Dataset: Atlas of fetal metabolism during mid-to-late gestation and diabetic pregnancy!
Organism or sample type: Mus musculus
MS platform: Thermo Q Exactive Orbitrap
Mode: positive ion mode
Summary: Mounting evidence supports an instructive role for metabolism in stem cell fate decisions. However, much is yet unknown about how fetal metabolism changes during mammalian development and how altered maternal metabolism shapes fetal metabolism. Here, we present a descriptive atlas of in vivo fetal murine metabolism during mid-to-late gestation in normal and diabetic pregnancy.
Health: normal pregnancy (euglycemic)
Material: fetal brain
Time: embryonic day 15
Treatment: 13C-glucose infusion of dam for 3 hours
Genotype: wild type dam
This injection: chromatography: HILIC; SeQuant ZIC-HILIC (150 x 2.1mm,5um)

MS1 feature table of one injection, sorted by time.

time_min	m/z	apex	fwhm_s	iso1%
1.09	255.231	5.0e3	51	-
1.09	213.132	4.9e3	20	-
1.09	201.185	4.5e3	51	-
1.09	205.118	4.2e3	21	-
1.14	212.058	6.0e4	14	-
1.14	335.157	5.6e3	51	-
1.14	234.116	4.8e3	38	-
1.14	194.997	4.4e3	62	-
1.20	212.012	5.8e4	81	-
1.20	234.038	5.2e3	51	-
1.20	234.064	4.8e3	31	-
1.20	140.070	4.6e3	27	-
1.20	433.041	4.4e3	62	-
1.26	212.071	1.6e4	27	-
1.31	315.158	1.2e5	54	-
1.31	342.201	2.4e4	54	-
1.36	212.176	8.1e4	40	-
1.36	212.015	6.6e4	16	-
1.42	834.528	1.8e5	21	-
1.42	400.243	1.3e5	246	-
1.47	776.552	1.8e5	21	-
1.47	810.525	1.7e5	17	-
1.47	294.861	1.7e5	23	-
1.47	856.579	1.6e5	17	-
1.47	808.514	1.6e5	29	-
1.47	621.310	1.6e5	12	-
1.47	126.079	1.3e5	12	-
1.47	536.165	1.2e5	12	-
1.47	664.458	1.1e5	23	-
1.51	738.506	2.1e5	23	-
1.51	772.585	2.0e5	17	-
1.51	701.558	2.0e5	29	-
1.51	570.457	1.9e5	20	-
1.51	84.061	1.9e5	17	-
1.51	380.337	1.9e5	35	-
1.51	862.628	1.8e5	23	-
1.51	858.599	1.7e5	21	81
1.51	716.556	1.7e5	23	-
1.51	81.393	1.7e5	32	-
1.51	790.570	1.6e5	20	-
1.51	344.261	1.5e5	26	-
1.51	92.509	1.4e5	14	-
1.51	732.327	1.4e5	23	-
1.51	540.446	1.4e5	20	-
1.51	663.452	1.3e5	21	-
1.51	878.569	1.2e5	14	-
1.51	87.287	1.2e5	11	-
1.51	700.490	1.1e5	29	-
1.51	183.137	1.1e5	23	-
1.51	822.634	1.1e5	14	-
1.56	320.315	2.0e5	12	-
1.56	676.491	1.8e5	23	-
1.56	83.085	1.8e5	15	-
1.56	752.520	1.8e5	17	-
1.56	306.300	1.8e5	23	-
1.56	576.410	1.8e5	14	-
1.56	90.177	1.8e5	17	-
1.56	496.420	1.5e5	20	-
1.56	78.615	1.5e5	26	-
1.56	650.438	1.5e5	11	-
1.56	712.555	1.5e5	20	-
1.56	81.618	1.4e5	23	-
1.56	71.085	1.4e5	26	-
1.56	424.363	1.3e5	32	-
1.56	373.294	1.3e5	14	-
1.56	384.581	1.3e5	14	-
1.56	611.535	1.2e5	17	-
1.56	184.066	1.1e5	23	-
1.56	820.618	1.1e5	17	-
1.56	75.389	9.5e4	14	-
1.60	563.198	2.0e5	15	-
1.60	331.284	2.0e5	38	-
1.60	593.597	1.8e5	23	-
1.60	432.237	1.7e5	32	-
1.60	732.339	1.5e5	35	-
1.60	742.552	1.4e5	15	-
1.60	396.310	1.2e5	30	-
1.60	311.305	1.2e5	32	-
1.60	640.585	1.2e5	11	-
1.60	135.117	1.1e5	18	-
1.60	212.201	9.9e4	20	-
1.65	732.761	1.7e5	23	-
1.65	294.206	1.6e5	23	-
1.65	295.274	1.5e5	17	-
1.65	153.091	1.5e5	38	-
1.65	304.261	1.5e5	33	-
1.65	175.096	1.4e5	18	-
1.65	341.316	1.2e5	15	-
1.65	279.232	1.0e5	21	-
1.65	356.279	1.0e5	18	-
1.65	760.806	9.6e4	20	131
1.71	273.290	2.0e5	23	-
1.71	377.345	1.9e5	47	-
1.71	280.385	1.8e5	15	-
1.71	438.297	1.8e5	21	-
1.71	480.308	1.7e5	21	-
1.71	336.310	1.6e5	23	-
1.71	283.406	1.5e5	15	-
1.71	267.122	1.5e5	18	-
1.71	733.067	1.4e5	15	-
1.71	191.179	1.3e5	15	-
1.71	199.180	1.2e5	43	-
1.71	184.169	1.1e5	32	-
1.76	428.373	1.8e5	24	-
1.76	272.185	1.7e5	18	-
1.76	207.159	1.7e5	32	-
1.76	158.154	1.4e5	15	-
1.76	282.205	1.3e5	21	-
1.76	196.169	7.7e4	24	-
1.80	365.301	1.6e5	15	-
1.80	242.175	1.5e5	30	-
1.80	255.159	1.2e5	15	-
1.80	262.165	1.2e5	15	-
1.80	251.185	1.2e5	12	-
1.80	169.086	8.2e4	21	-
1.85	388.254	2.0e5	12	-
1.85	309.226	1.8e5	27	-
1.85	109.101	1.6e5	32	-
1.85	226.180	1.4e5	38	-
1.85	432.280	1.3e5	12	-
1.85	210.149	1.1e5	21	-
1.85	169.122	1.1e5	21	-
1.85	182.154	1.1e5	27	-
1.85	200.164	1.1e5	21	-
1.85	183.102	9.1e4	34	-
1.90	244.227	1.9e5	27	-
1.90	221.165	1.8e5	12	-
1.90	416.336	1.5e5	15	-
1.90	343.295	1.2e5	12	-
1.90	767.541	1.0e5	21	-
1.95	221.170	2.1e5	18	-
1.95	158.117	1.6e5	18	-
1.95	111.117	1.2e5	12	-
1.95	176.128	1.2e5	19	-
1.95	219.113	1.1e5	12	-
1.95	356.183	1.1e5	12	-
1.95	141.091	9.7e4	27	-
1.95	245.186	6.8e4	25	-
1.95	313.175	6.6e4	160	-
2.00	217.159	1.8e5	9	-
2.00	216.159	1.7e5	12	-
2.00	198.149	1.3e5	12	-
2.00	239.175	1.3e5	12	-
2.00	218.138	1.3e5	16	-
2.00	125.096	1.0e5	12	-
2.00	134.117	9.2e4	25	-
2.00	383.326	7.7e4	25	-
2.05	142.123	2.0e5	42	-
2.05	212.149	1.5e5	12	-
2.05	199.148	1.4e5	16	-
2.05	152.047	1.2e5	118	-
2.05	139.112	1.2e5	30	-
2.05	240.142	1.2e5	21	-
2.05	157.086	7.4e4	38	-
2.10	194.117	1.3e5	229	-
2.10	125.071	9.3e4	32	-
2.16	381.297	1.4e5	65	-
2.16	212.014	1.1e5	38	-
2.16	212.060	9.3e4	32	-
2.16	251.102	9.0e4	32	-
2.16	162.112	4.8e4	39	-
2.16	217.107	4.6e4	148	-
2.16	353.266	4.5e4	29	-
2.16	314.324	4.0e4	29	-
2.21	151.096	9.0e4	26	-
2.21	130.086	8.0e4	45	-
2.21	212.105	7.2e4	23	-
2.21	168.123	6.8e4	29	-
2.21	247.242	5.1e4	19	-
2.21	138.091	4.5e4	19	-
2.27	173.128	1.3e5	36	-
2.27	197.093	1.1e5	26	-
2.27	100.076	8.6e4	42	-
2.27	212.130	8.5e4	58	-
2.27	194.138	5.1e4	135	-
2.27	144.102	4.9e4	38	-
2.27	194.075	4.5e4	39	-
2.27	179.063	3.0e4	45	-
2.27	173.117	2.9e4	32	-
2.32	509.184	7.8e4	35	47
2.32	282.222	6.7e4	29	-
2.32	155.081	5.1e4	42	-
2.32	203.048	4.3e4	42	-
2.32	202.053	3.9e4	32	-
2.32	143.081	2.6e4	93	-
2.37	136.062	6.9e4	42	-
2.37	132.102	5.7e4	42	-
2.37	579.368	4.2e4	22	-
2.37	784.386	4.1e4	16	-
2.37	277.118	3.5e4	39	-
2.37	115.076	2.8e4	29	-
2.43	86.061	8.4e4	67	-
2.43	304.211	5.5e4	51	-
2.43	190.050	4.4e4	58	-
2.43	207.124	4.1e4	125	-
2.43	193.072	3.8e4	42	-
2.43	151.112	2.3e4	122	-
2.48	123.040	5.8e4	29	-
2.48	282.149	5.4e4	19	-
2.48	218.175	2.3e4	13	-
2.53	123.019	8.3e4	22	-
2.53	127.050	4.2e4	35	-
2.53	609.345	3.6e4	22	-
2.53	243.097	2.9e4	29	-
2.59	160.097	1.2e5	70	-
2.59	154.050	6.9e4	29	-
2.59	102.055	6.7e4	32	-
2.59	161.092	4.6e4	48	-
2.59	124.052	4.4e4	26	-
2.59	404.327	4.2e4	16	-
2.59	170.092	3.9e4	32	-
2.59	146.072	2.9e4	32	-
2.64	246.170	1.7e5	48	-
2.64	146.980	1.4e5	35	-
2.64	234.133	1.1e5	64	-
2.64	150.058	6.8e4	35	-
2.64	123.020	6.7e4	26	-
2.64	159.113	5.1e4	164	-
2.64	304.299	3.1e4	35	-
2.64	124.097	2.8e4	200	-
2.64	244.118	2.1e4	128	-
2.69	176.037	1.5e5	45	-
2.69	144.065	1.4e5	58	-
2.69	380.086	6.9e4	54	-
2.69	123.091	6.8e4	29	-
2.69	233.150	2.8e4	51	-
2.75	262.024	1.8e5	42	-
2.75	244.997	4.3e4	35	-
2.75	244.154	3.2e4	48	-
2.75	128.954	2.6e4	64	-
2.75	274.176	2.4e4	67	-
2.75	146.033	1.6e4	16	-
2.75	160.043	1.6e4	32	-
2.75	461.181	1.4e4	13	-
2.80	212.179	6.5e4	48	-
2.80	147.076	4.0e4	29	-
2.80	115.050	2.9e4	32	-
2.80	188.092	2.6e4	138	-
2.80	297.144	2.4e4	54	-
2.80	146.046	2.1e4	22	-
2.80	286.023	2.1e4	42	-
2.80	247.173	1.9e4	32	-
2.85	309.326	2.0e5	48	23
2.85	164.067	3.9e4	131	-
2.85	162.149	2.5e4	22	-
2.85	256.059	2.3e4	67	-
2.85	74.097	1.7e4	151	-
2.85	219.080	1.2e4	29	-
2.91	271.074	1.9e5	42	13
2.91	209.069	4.2e4	77	-
2.91	146.008	1.8e4	32	-
2.91	232.118	1.8e4	16	-
2.91	233.092	1.6e4	19	-
2.96	148.133	1.4e5	38	-
2.96	212.084	8.4e4	54	-
2.96	279.134	2.0e4	35	-
2.96	295.310	1.8e4	26	-
2.96	750.540	1.5e4	19	-
2.96	146.021	1.2e4	13	-
3.01	286.103	1.1e5	35	15
3.01	212.176	1.0e5	67	-
3.01	150.055	5.0e4	26	-
3.01	142.086	4.8e4	147	-
3.01	189.123	4.5e4	64	-
3.01	168.102	4.2e4	38	-
3.01	154.061	3.8e4	35	-
3.01	259.165	2.5e4	61	-
3.01	837.546	1.9e4	13	-
3.01	765.524	1.7e4	19	-
3.01	178.035	1.5e4	119	-
3.01	251.054	1.4e4	26	-
3.07	281.295	1.8e5	45	-
3.07	169.061	7.1e4	45	-
3.07	240.102	3.1e4	38	-
3.07	462.149	2.0e4	42	-
3.07	229.082	2.0e4	29	-
3.07	332.185	1.9e4	197	-
3.07	305.085	1.5e4	29	-
3.07	269.160	1.5e4	29	-
3.07	180.087	1.5e4	57	-
3.07	200.128	1.4e4	23	-
3.07	774.541	1.1e4	16	-
3.13	151.061	1.2e5	38	-
3.13	312.130	9.6e4	42	-
3.13	164.037	5.1e4	38	-
3.13	219.018	3.4e4	35	-
3.13	206.067	2.2e4	185	-
3.13	170.081	2.0e4	48	-
3.13	415.211	1.7e4	86	-
3.13	160.060	1.6e4	22	-
3.13	180.044	1.3e4	35	-
3.13	394.352	1.1e4	16	-
3.18	283.103	2.1e5	35	11
3.18	206.081	1.4e5	35	15
3.18	212.125	4.7e4	35	-
3.18	377.145	3.6e4	42	-
3.18	169.069	2.2e4	26	-
3.18	282.150	2.2e4	13	-
3.18	282.226	2.0e4	16	-
3.18	469.195	1.4e4	45	-
3.18	118.123	1.2e4	23	-
3.23	219.134	6.1e4	45	-
3.23	224.091	3.6e4	45	-
3.23	223.108	2.7e4	35	-
3.23	225.090	1.2e4	22	-
3.28	220.205	1.1e5	16	-
3.28	261.028	4.2e4	45	-
3.28	227.102	1.8e4	61	-
3.28	325.143	1.3e4	42	-
3.28	174.128	1.2e4	42	-
3.33	212.105	6.3e4	22	-
3.33	217.118	6.1e4	58	-
3.33	113.035	5.2e4	38	-
3.33	254.102	4.4e4	41	-
3.33	228.268	4.0e4	57	-
3.33	220.140	3.2e4	16	-
3.33	260.160	2.6e4	51	-
3.33	212.116	2.4e4	70	-
3.33	305.124	1.6e4	38	-
3.33	215.164	1.4e4	64	-
3.33	177.148	1.3e4	29	-
3.39	220.129	1.1e5	22	-
3.39	212.014	9.0e4	48	-
3.39	220.135	3.3e4	26	-
3.39	237.196	2.9e4	210	-
3.39	282.298	2.1e4	19	-
3.39	156.998	1.5e4	16	-
3.39	480.231	1.5e4	19	-
3.39	185.100	1.4e4	35	-
3.39	229.191	1.3e4	19	-
3.44	220.202	1.1e5	42	-
3.44	342.202	4.2e4	125	-
3.44	248.169	4.1e4	151	-
3.44	220.164	3.4e4	45	-
3.44	257.112	2.9e4	45	-
3.44	217.082	2.8e4	45	-
3.44	245.118	2.7e4	45	-
3.44	277.184	1.9e4	67	-
3.44	227.212	1.4e4	51	-
3.44	262.143	1.4e4	70	-
3.44	88.022	1.3e4	19	-
3.44	168.096	1.1e4	16	-
3.49	461.210	1.8e5	29	17
3.49	228.232	1.5e5	51	16
3.49	258.073	1.5e5	41	-
3.49	246.114	1.1e5	45	14
3.49	453.187	9.7e4	38	22
3.49	212.062	9.5e4	48	-
3.49	165.086	7.7e4	45	-
3.49	390.223	4.3e4	51	-
3.49	265.175	3.0e4	41	-
3.49	264.081	2.9e4	38	-
3.49	346.073	2.7e4	38	-
3.49	479.191	2.5e4	45	-
3.49	203.103	2.3e4	93	-
3.49	74.061	2.3e4	122	-
3.49	253.263	1.8e4	35	-
3.49	223.096	1.7e4	106	-
3.49	416.027	1.6e4	54	-
3.49	231.116	1.6e4	54	-
3.49	151.086	1.6e4	35	-
3.49	251.077	1.5e4	16	-
3.49	231.084	1.3e4	19	-
3.49	104.059	1.3e4	19	-
3.49	274.165	1.1e4	19	-
3.49	226.180	1.1e4	19	-
3.49	139.112	1.1e4	42	-
3.54	220.151	1.6e5	19	9
3.54	184.097	1.2e5	51	-
3.54	220.080	1.2e5	39	15
3.54	324.091	8.8e4	41	-
3.54	242.112	5.6e4	42	-
3.54	178.053	3.3e4	86	-
3.54	391.960	1.9e4	35	-
3.54	311.126	1.8e4	35	-
3.54	316.150	1.7e4	45	-
3.54	221.059	1.5e4	26	-
3.54	191.048	1.5e4	16	-
3.54	143.070	1.3e4	22	-
3.60	220.031	1.5e5	42	9
3.60	139.050	6.4e4	42	-
3.60	220.161	3.5e4	35	-
3.60	220.097	2.9e4	42	-
3.60	98.023	2.9e4	48	-
3.60	262.193	2.0e4	42	-
3.60	236.113	2.0e4	86	-
3.60	220.090	1.9e4	29	-
3.60	396.915	1.5e4	26	-
3.60	280.090	1.0e4	16	-
3.65	245.149	1.5e5	64	13
3.65	276.180	1.1e5	83	-
3.65	220.145	9.2e4	45	-
3.65	90.055	8.9e4	42	-
3.65	245.095	8.1e4	42	-
3.65	213.052	5.3e4	35	-
3.65	220.073	4.3e4	48	-
3.65	128.071	2.5e4	116	-
3.65	427.154	2.3e4	35	-
3.65	139.042	2.2e4	22	-
3.65	175.108	1.8e4	35	-
